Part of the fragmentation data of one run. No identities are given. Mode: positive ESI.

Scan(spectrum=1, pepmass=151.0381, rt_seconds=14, MZ=[82.016, 86.995, 96.990, 100.026, 105.006, 110.012, 118.037, 123.016, 128.021, 146.033], i=[47, 59, 25, 30, 100, 15, 57, 74, 59, 57])

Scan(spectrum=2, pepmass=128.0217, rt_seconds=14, MZ=[82.016, 83.017, 86.995, 87.093, 88.990, 105.006, 107.004, 110.015, 123.017, 124.019], i=[6, 7, 13, 6, 9, 68, 7, 6, 100, 6])

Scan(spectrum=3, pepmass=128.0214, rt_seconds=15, MZ=[82.015, 84.053, 84.083, 86.997, 88.994, 100.028, 105.005, 107.007, 118.037, 123.017], i=[15, 11, 32, 63, 12, 16, 100, 16, 58, 64])

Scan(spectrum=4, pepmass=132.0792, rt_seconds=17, MZ=[87.058, 87.081, 90.057, 114.069, 132.079], i=[15, 9, 100, 6, 73])

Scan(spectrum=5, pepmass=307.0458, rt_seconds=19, MZ=[104.109, 107.072, 114.042, 136.046, 169.991, 175.008, 175.119, 180.903, 274.004, 307.047], i=[21, 10, 10, 9, 12, 12, 13, 10, 10, 100])

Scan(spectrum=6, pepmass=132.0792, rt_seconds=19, MZ=[86.075, 87.058, 87.082, 90.058, 91.059, 114.069, 115.054, 132.079], i=[3, 18, 6, 100, 3, 6, 5, 92])

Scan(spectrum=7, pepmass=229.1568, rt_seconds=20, MZ=[85.029, 96.083, 98.068, 114.057, 116.072, 124.079, 142.088, 143.091, 184.016, 229.157], i=[2, 22, 2, 6, 3, 7, 58, 3, 2, 100])

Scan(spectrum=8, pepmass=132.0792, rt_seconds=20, MZ=[86.098, 87.058, 87.081, 90.058, 114.070, 115.052, 132.079], i=[2, 17, 6, 100, 5, 4, 92])

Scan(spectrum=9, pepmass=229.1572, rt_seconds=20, MZ=[96.083, 98.065, 114.058, 114.091, 116.072, 124.080, 142.089, 143.093, 184.020, 229.157], i=[13, 2, 9, 4, 6, 3, 50, 4, 1, 100])

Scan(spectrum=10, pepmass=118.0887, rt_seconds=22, MZ=[86.098, 88.043, 100.114, 118.088], i=[15, 16, 24, 100])

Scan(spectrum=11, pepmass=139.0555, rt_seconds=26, MZ=[79.024, 96.007, 96.974, 98.988, 110.037, 112.040, 120.040, 121.040, 137.055, 139.054], i=[100, 10, 6, 19, 8, 6, 16, 12, 10, 7])

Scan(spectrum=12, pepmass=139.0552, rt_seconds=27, MZ=[79.024, 83.041, 94.016, 94.044, 98.988, 110.038, 111.034, 112.037, 113.052, 120.036], i=[100, 7, 9, 8, 14, 5, 17, 5, 8, 10])

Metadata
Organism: Mus musculus
Mass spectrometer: maXis
Health: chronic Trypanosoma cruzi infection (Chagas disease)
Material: heart tissue
Study: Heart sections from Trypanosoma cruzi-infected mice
